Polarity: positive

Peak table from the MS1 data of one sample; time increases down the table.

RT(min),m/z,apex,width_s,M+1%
2.88,393.952,3.6e3,2,-
2.88,570.547,3.4e3,2,73
2.88,536.582,3.1e3,2,84
2.88,360.188,2.8e3,3,-
2.88,402.938,2.8e3,1,-
2.88,524.935,2.6e3,3,-
2.88,474.909,2.5e3,2,-
2.89,452.277,8.1e3,2,46
2.89,516.314,5.1e3,1,-
2.89,271.178,3.9e3,2,-
2.89,570.800,3.6e3,2,-
2.89,176.554,3.3e3,70,-
2.89,577.552,7.6e3,2,-
2.89,577.299,7.3e3,3,79
2.89,407.742,4.6e3,3,48
2.89,821.921,3.5e3,2,-
2.89,541.346,2.9e3,3,-
2.89,695.365,2.5e3,3,-
2.90,641.024,3.0e3,3,-
2.90,588.951,2.7e3,3,95
2.90,696.345,2.6e3,2,-
2.90,637.871,2.5e3,3,93
2.90,681.380,9.4e3,3,75
2.90,461.749,7.9e3,3,56
2.90,703.364,4.4e3,3,64
2.90,581.559,3.8e3,2,-
2.90,274.965,3.1e3,16,-
2.90,769.403,2.7e3,3,67
2.91,520.332,9.7e3,2,-
2.91,462.742,8.6e3,2,16
2.91,525.284,6.6e3,2,-
2.91,581.311,5.2e3,2,43
2.91,692.871,2.6e3,3,-
2.91,255.942,1.5e4,3,-
2.91,239.966,7.5e3,27,-
2.91,528.549,3.3e3,3,-
2.91,581.060,3.1e3,3,-
2.91,528.305,2.7e3,2,96
2.92,423.257,2.5e3,2,-
2.93,471.008,1.6e4,3,56
2.93,572.812,1.1e4,3,58
2.93,591.786,5.0e3,3,66
2.93,583.804,4.8e3,3,60
2.93,394.861,4.0e3,2,49
2.93,630.867,3.9e3,2,58
2.93,271.920,2.6e3,5,-
2.93,627.675,8.7e3,2,94
2.93,562.290,8.7e3,2,92
2.93,630.355,6.3e3,2,-
2.93,422.221,6.1e3,2,28
2.93,282.907,3.3e3,4,-
2.93,389.196,2.9e3,2,84
2.93,420.577,2.9e3,3,93
2.93,545.485,2.7e3,3,-
2.93,604.323,2.7e3,2,-
2.94,421.970,6.8e3,3,-
2.94,506.508,3.4e3,2,71
2.94,483.763,3.2e3,2,-
2.94,782.423,2.7e3,2,-
2.94,465.234,3.5e3,2,-
2.94,626.151,3.2e3,2,-
2.95,400.239,1.1e4,2,67
2.95,610.841,8.6e3,2,-
2.95,553.812,4.5e3,3,-
2.95,554.323,3.6e3,3,-
2.95,738.081,3.2e3,3,127
2.95,443.455,2.5e3,2,-
2.95,514.801,5.1e3,3,69
2.95,611.354,4.8e3,3,42
2.95,394.227,4.5e3,2,53
2.95,618.815,4.4e3,2,73
2.95,697.346,3.9e3,3,-
2.95,448.210,3.8e3,2,-
2.95,497.788,2.8e3,3,76
2.96,375.172,5.6e3,2,32
2.96,618.822,3.9e3,4,-
2.96,375.421,3.5e3,2,-
2.96,571.331,4.8e3,3,61
2.96,499.894,4.4e3,2,98
2.96,282.903,3.4e3,3,-
2.96,523.261,2.8e3,3,-
2.97,701.373,2.6e3,2,54
2.97,681.377,2.5e3,2,-
2.97,564.358,6.8e3,2,-
2.97,448.548,4.7e3,3,74
2.97,256.954,2.6e3,5,-
2.98,606.847,8.1e3,2,59
2.98,448.543,5.0e3,3,69
2.98,569.314,3.4e3,2,-
2.98,177.953,3.2e3,69,-
2.98,255.945,1.5e4,5,-
2.98,522.201,3.9e3,2,56
2.98,374.226,3.4e3,2,-
2.98,525.135,2.6e3,2,-
2.98,449.205,2.5e3,3,-
2.99,441.396,1.6e4,2,-
2.99,459.229,1.0e4,2,58
2.99,427.188,1.0e4,3,24
2.99,612.328,9.4e3,3,34
2.99,479.138,6.5e3,3,24
2.99,447.190,5.6e3,2,-
2.99,611.968,5.2e3,2,-
2.99,126.127,3.9e3,2,-
2.99,612.635,3.1e3,2,-
2.99,459.979,2.7e3,2,-
2.99,467.162,2.6e3,2,-
3.00,459.481,9.8e3,2,-
3.00,437.253,5.4e3,3,38
3.00,684.812,4.5e3,3,-
3.00,342.236,2.8e3,4,-
3.00,703.786,2.7e3,2,-
3.00,851.947,2.6e3,2,117
3.00,436.752,5.9e3,3,35
3.00,561.790,3.2e3,2,-
3.00,553.800,2.6e3,2,-
3.01,702.699,6.2e3,2,97
3.01,616.665,5.5e3,2,100
3.01,468.757,3.7e3,3,78
3.01,783.354,5.0e3,3,-
3.01,691.332,4.3e3,3,44
3.01,539.960,3.0e3,2,-
3.02,316.056,1.7e4,2,-
3.02,318.880,1.1e4,2,-
3.02,194.153,8.9e3,32,-
3.02,280.098,6.8e3,1,-
3.02,216.951,3.9e3,17,-
3.02,256.951,2.7e3,4,-
3.02,496.279,9.7e3,2,-
3.02,563.536,9.3e3,2,37
3.02,508.026,8.7e3,3,32
3.02,508.274,5.1e3,3,-
3.02,617.334,4.9e3,3,62
3.02,750.703,3.9e3,3,123
3.02,496.948,3.5e3,2,-
3.02,743.911,3.2e3,2,-
3.02,167.548,3.2e3,121,-
3.02,604.296,2.7e3,3,-
3.03,652.028,9.5e3,3,100
3.03,563.288,7.6e3,2,78
3.03,257.975,7.1e3,149,-
3.03,501.595,6.1e3,3,60
3.03,676.698,4.5e3,2,84
3.03,617.591,4.4e3,3,-
3.03,129.979,3.0e3,7,-
3.03,535.558,6.3e3,3,-
3.03,608.384,3.9e3,2,-
3.03,472.772,3.2e3,3,70
3.03,363.164,3.1e3,2,-
3.03,547.770,2.7e3,2,-
3.04,427.166,9.4e3,2,20
3.04,553.947,5.2e3,2,85
3.04,449.147,5.0e3,2,-
3.04,536.242,5.8e3,2,47
3.05,646.843,8.8e3,3,79
3.05,527.761,5.7e3,2,-
3.05,770.726,4.5e3,2,114
3.05,418.729,2.7e3,2,57
3.06,779.895,1.0e4,2,81
3.06,532.917,5.3e3,2,85
3.06,772.914,3.3e3,2,85
3.06,400.189,3.1e3,2,-
3.06,258.212,1.5e4,3,40
3.06,719.377,7.0e3,3,120
3.06,540.545,5.6e3,3,-
3.06,730.381,4.2e3,4,-
3.06,757.604,3.1e3,2,-
3.06,399.938,3.0e3,2,-
3.06,549.281,2.7e3,2,77
3.06,729.876,2.7e3,3,-
3.07,515.420,1.2e4,2,32
3.07,719.384,7.8e3,3,108
3.07,730.132,4.0e3,3,-
3.07,757.358,3.6e3,2,-
3.07,725.381,3.6e3,5,-
3.07,678.849,2.9e3,3,123
3.07,732.365,2.5e3,2,-
3.08,502.772,4.3e3,3,-
3.08,817.937,3.0e3,3,129
3.08,167.551,2.8e3,3,-
3.08,491.940,1.1e4,2,88
3.08,481.236,4.5e3,2,90
3.08,484.245,4.4e3,2,52
3.08,737.389,3.9e3,3,-
3.08,736.383,3.5e3,3,-
3.08,502.898,2.9e3,3,-
3.08,491.730,2.7e3,2,-
3.09,479.157,6.3e3,3,24
3.09,491.258,4.7e3,2,77
3.09,853.948,3.7e3,3,113
3.09,834.978,1.5e4,3,90
3.09,569.637,1.0e4,3,94
3.09,427.480,9.8e3,3,42
3.09,427.731,7.8e3,3,-
3.09,582.285,2.9e3,3,88
3.09,564.311,2.9e3,3,-
3.09,625.311,2.8e3,3,-
3.09,611.580,2.7e3,2,54
3.09,541.787,2.7e3,2,59
3.09,845.969,2.6e3,3,90
3.09,652.411,2.6e3,2,-
3.10,611.825,3.2e3,3,-
3.10,433.152,6.7e3,2,17
3.10,459.749,5.4e3,3,51
3.10,619.705,2.8e3,2,-
3.11,808.441,6.3e3,3,87
3.11,551.947,3.9e3,2,-
3.11,619.903,2.5e3,3,-
3.11,497.214,1.4e4,3,81
3.11,745.313,5.6e3,2,66
3.11,787.094,3.7e3,3,134
3.11,282.907,3.3e3,9,-
3.11,737.825,2.7e3,2,130
3.11,590.815,2.5e3,3,78
3.12,451.218,1.3e4,2,21
3.12,639.816,4.9e3,2,75
3.12,484.564,3.2e3,3,76
3.12,245.086,3.0e3,2,-
3.12,633.324,1.1e4,2,69
3.12,552.308,9.1e3,2,62
3.12,536.055,4.5e3,2,38
3.12,535.809,4.0e3,3,85
3.12,506.265,3.4e3,3,74
3.12,614.358,3.0e3,3,48
3.12,714.070,3.0e3,3,-
3.12,509.861,2.9e3,3,80
3.12,614.850,2.6e3,2,-
3.12,680.353,2.6e3,3,-
3.13,422.551,1.2e4,3,62
3.13,585.840,7.8e3,3,65
3.13,535.802,6.0e3,2,-
3.13,435.198,4.4e3,2,56
3.13,489.733,2.6e3,2,-
3.13,652.298,2.5e3,2,65
3.13,655.887,5.6e3,3,79
3.13,913.624,4.1e3,3,-
3.13,913.023,2.7e3,2,67
3.14,423.171,1.6e4,2,-
3.14,445.152,1.2e4,2,18
3.14,425.170,5.8e3,2,-
3.14,913.427,5.2e3,2,-
3.14,913.221,4.0e3,2,-
3.14,972.454,3.7e3,3,-
3.14,913.824,3.5e3,2,-
3.14,129.979,2.7e3,21,-
3.14,692.869,4.3e3,2,-
3.14,972.254,3.7e3,2,-
3.14,972.850,3.2e3,3,-
3.14,298.043,2.7e3,9,-
3.15,273.166,1.3e4,5,13
3.15,972.658,4.6e3,3,-
3.15,693.361,3.3e3,3,-
3.15,724.343,5.9e3,3,78
3.15,173.079,2.9e3,3,-
3.15,713.422,2.8e3,3,-
3.15,559.342,2.6e3,2,-
3.16,239.088,1.2e4,3,-
3.16,229.139,9.6e3,4,-
3.16,260.185,5.6e3,3,-
3.16,521.024,2.9e3,3,-
3.16,520.769,2.8e3,3,74
3.16,301.075,2.7e3,52,-
3.16,572.832,1.2e4,2,63
3.16,217.107,5.2e3,3,-
3.16,521.017,3.2e3,3,-
3.16,394.870,2.9e3,3,80
3.17,358.712,8.7e3,3,40
3.17,716.421,4.0e3,2,-
3.17,377.689,3.2e3,2,-
3.17,744.368,2.9e3,3,-
3.17,551.530,2.6e3,3,-
3.17,763.139,2.6e3,2,-
3.17,610.716,2.6e3,2,-
3.18,464.284,5.7e3,2,51
3.18,610.516,3.1e3,2,-
3.18,735.392,2.9e3,4,-
3.19,535.624,3.3e3,2,104
3.19,344.874,3.3e3,77,-
3.19,274.965,3.0e3,83,-
3.19,241.105,2.6e3,2,-
3.19,521.805,5.5e3,3,62
3.19,298.039,2.6e3,10,-
3.21,272.933,8.0e3,32,-
3.21,458.206,5.6e3,3,47
3.21,799.187,2.5e3,3,-
3.21,458.211,5.9e3,2,45
3.21,503.786,5.0e3,3,-
3.21,503.536,4.2e3,3,66
3.21,606.669,2.6e3,2,84
3.22,913.211,2.6e3,3,-
3.22,854.421,3.6e3,3,66
3.22,657.334,2.9e3,3,45
3.23,553.674,7.7e3,3,-
3.23,553.876,6.9e3,2,-
3.23,691.841,5.5e3,3,61
3.23,554.072,4.0e3,2,-
3.23,691.589,3.8e3,3,134
3.23,553.474,5.9e3,2,-
3.24,689.898,1.4e4,2,75
3.24,717.863,4.4e3,2,87
3.24,431.709,3.5e3,3,50
3.25,671.841,4.4e3,3,87
3.25,256.951,2.6e3,11,-
3.25,625.649,3.5e3,3,90
3.25,344.877,3.1e3,2,-
3.25,645.594,2.6e3,3,-
3.26,428.216,8.5e3,2,46
3.26,652.312,5.9e3,2,60
3.26,563.807,5.7e3,3,67
3.26,660.297,4.6e3,2,64
3.26,644.825,3.1e3,3,-
3.26,440.531,3.0e3,2,61
3.26,663.304,2.8e3,1,68
3.26,580.312,2.5e3,2,-
3.26,427.885,1.3e4,3,69
3.26,259.199,1.0e4,3,-
3.26,645.344,2.8e3,3,71
3.26,561.630,2.8e3,3,102
3.27,735.398,2.9e3,2,-
3.27,259.203,8.7e3,3,-
3.28,903.957,4.4e3,2,93
3.28,676.348,2.8e3,2,52
3.28,255.945,1.6e4,3,-
3.28,553.781,7.4e3,3,44
3.28,553.531,6.4e3,3,81
3.28,737.703,3.9e3,3,115
3.28,678.056,3.5e3,2,89
3.28,567.286,2.7e3,2,-
3.29,793.426,2.9e3,4,86
3.30,203.063,6.6e3,4,-
3.30,406.651,5.9e3,2,37
3.30,315.074,4.5e3,2,-
3.30,718.160,3.0e3,3,64
3.30,718.403,2.6e3,2,-
3.31,736.381,5.6e3,3,76
3.31,315.079,4.2e3,3,-
3.31,649.322,3.5e3,3,123
3.31,471.944,2.5e3,2,93
3.31,732.843,2.8e3,2,-
3.32,766.934,1.3e4,4,-
3.32,777.146,3.0e3,1,-
3.32,980.484,2.6e3,2,-
3.32,767.088,6.9e3,4,-
3.32,369.145,3.5e3,3,-
3.32,667.351,3.3e3,3,65
3.32,285.131,3.3e3,2,-
3.32,247.083,2.6e3,3,-
3.33,906.007,1.1e4,3,-
3.33,651.210,9.4e3,4,-
3.33,664.609,7.9e3,4,-
3.33,185.114,7.0e3,1,-
3.33,996.614,6.8e3,5,-
3.33,755.859,5.2e3,3,106
3.33,714.647,4.8e3,4,-
3.33,779.615,4.7e3,3,-
3.33,952.524,3.5e3,4,-
3.33,907.630,3.2e3,3,-
3.33,952.631,2.8e3,4,-
3.33,604.626,2.7e3,3,-
3.33,712.083,1.6e4,4,-
3.33,705.479,1.3e4,3,-
3.33,712.226,1.0e4,5,-
3.33,906.190,8.8e3,3,-
3.33,756.022,5.9e3,2,-
3.33,664.745,5.7e3,4,-
3.33,907.030,5.6e3,3,-
3.33,907.222,5.6e3,3,-
3.33,906.826,5.3e3,3,-
3.33,830.921,5.3e3,3,-
3.33,705.642,5.0e3,3,-
3.33,907.427,5.0e3,2,-
3.33,857.468,4.4e3,4,-
3.33,996.811,3.9e3,2,-
3.33,713.953,3.3e3,2,-
3.33,943.954,2.6e3,3,-
3.33,940.520,2.6e3,5,-
3.34,650.980,1.7e4,3,-
3.34,939.960,1.4e4,5,-
3.34,651.137,1.2e4,3,-
3.34,939.739,1.1e4,5,105
3.34,846.368,9.9e3,3,-
3.34,940.185,9.0e3,5,-
3.34,664.677,7.2e3,3,-
3.34,769.705,6.4e3,4,-
3.34,712.369,6.3e3,4,-
3.34,651.287,6.2e3,3,-
3.34,940.295,5.8e3,5,-
3.34,573.318,4.6e3,2,81
3.34,849.864,4.0e3,5,-
3.34,591.643,3.6e3,2,106
3.34,857.572,3.1e3,4,-
3.34,848.261,2.9e3,3,-
3.34,477.141,2.7e3,2,-
3.34,846.676,2.6e3,4,-
3.34,651.054,1.4e4,4,-
3.34,772.693,4.7e3,4,-
3.34,764.414,4.2e3,3,78
3.34,659.826,3.7e3,3,-
3.34,772.874,3.5e3,3,-
3.34,762.380,3.4e3,3,83
3.34,623.329,2.7e3,3,-
